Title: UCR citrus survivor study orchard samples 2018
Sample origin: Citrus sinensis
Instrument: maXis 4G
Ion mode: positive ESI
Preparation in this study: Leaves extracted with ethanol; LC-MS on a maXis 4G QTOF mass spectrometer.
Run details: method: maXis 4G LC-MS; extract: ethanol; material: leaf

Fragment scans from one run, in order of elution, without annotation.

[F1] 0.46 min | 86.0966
strong (>30%): 86.0600 86.0966

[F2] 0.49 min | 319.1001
strong (>30%): 319.1018
medium (5-30%): 84.0797 85.0273 88.0418 116.0726 124.0448 127.0400 132.1018 140.1158 145.0494 156.0656 157.0568 160.0620 180.0639 185.9814 202.0507 216.9819 221.0930 261.0636 275.0193 302.1216 317.1206

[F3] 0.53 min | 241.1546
strong (>30%): 241.1553
weak (<5%): 85.0290 103.0644 120.0811 121.0786 141.0896 143.0195 152.1178 154.0886 159.1180 160.0796 161.1308 167.0683 182.0723 195.1310 196.0946 197.0175 199.0556 223.1055 224.0644 229.2572 231.0522

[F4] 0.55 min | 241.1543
strong (>30%): 241.1548
weak (<5%): 85.0300 93.0700 97.0435 98.9745 112.0087 128.9867 143.0368 145.0501 150.9764 151.0389 155.0446 164.0715 165.0646 171.0099 177.0606 179.1173 194.1297 196.0966 198.0810 202.9840 203.0618

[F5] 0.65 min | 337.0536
strong (>30%): 337.0540
medium (5-30%): 116.0712 127.0418 145.0489 147.0413 150.0924 160.0632 187.0250 187.0747 250.0670 320.0492 322.1424 335.1229
weak (<5%): 145.0629 154.0816 156.0655 176.1256 184.0609 215.0204 221.0985 255.0733 285.0743

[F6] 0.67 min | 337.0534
strong (>30%): 337.0538
medium (5-30%): 116.0722 150.0880 160.0592 166.0884 174.0176 213.0559 221.0326 227.0782 231.0494 257.0093 259.0426 335.0605 335.1460
weak (<5%): 114.0569 125.0580 138.0921 145.0078 169.0556 206.0862 219.1508 256.0652

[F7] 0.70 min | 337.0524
strong (>30%): 337.0571
medium (5-30%): 114.0564 116.0685 120.0791 127.0373 145.0517 160.0595 166.0905 207.0364 317.1200 320.1245 335.1309
weak (<5%): 89.0632 115.0748 151.0746 151.0948 152.1429 155.1133 183.0700 247.0595 273.0603 293.0241

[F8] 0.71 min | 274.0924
strong (>30%): 83.0479 142.0882 257.0874 274.0956
medium (5-30%): 84.9595 86.0958 113.0612 123.0524 126.0931 142.8532 152.0695 152.9628 154.0862 156.0271 186.0667 193.0801 227.0917 232.0866 233.0765 239.0871 246.0247 272.1613

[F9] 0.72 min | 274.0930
strong (>30%): 83.0489 121.0639 142.0850 145.0252 188.0960 272.1592 274.0927
medium (5-30%): 86.0961 93.0373 96.0452 110.9731 111.0413 112.0467 120.0869 127.0753 143.0917 201.0061 210.0767 214.0173 221.1264 228.0898 231.0775

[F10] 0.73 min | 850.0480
strong (>30%): 808.0044
medium (5-30%): 175.9913 177.0547 227.9245 273.0276 440.0075 451.9455 500.9944 537.1328 562.2120 675.9819 807.9120 809.0087 850.0377
weak (<5%): 121.9028 235.9833 285.0674 330.9219 339.9429 347.1055 401.1585 423.1198

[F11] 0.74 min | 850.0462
strong (>30%): 808.0016
medium (5-30%): 145.0279 147.0398 245.9422 246.9220 319.9340 467.1398 555.1398 808.9968 809.9911 850.0521
weak (<5%): 212.9179 291.0413 328.9655 365.1109 384.0421 424.1581 431.9408 524.2038 529.1877 550.1452 807.7307

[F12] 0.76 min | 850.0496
strong (>30%): 807.9967
medium (5-30%): 127.0374 144.0441 172.0458 175.1150 181.1091 233.1541 236.9585 238.1188 264.9283 288.0450 319.9368 365.0825 441.1269 491.1305 529.1555 540.0234 604.6074 675.9793 695.9877 809.0121 850.0409
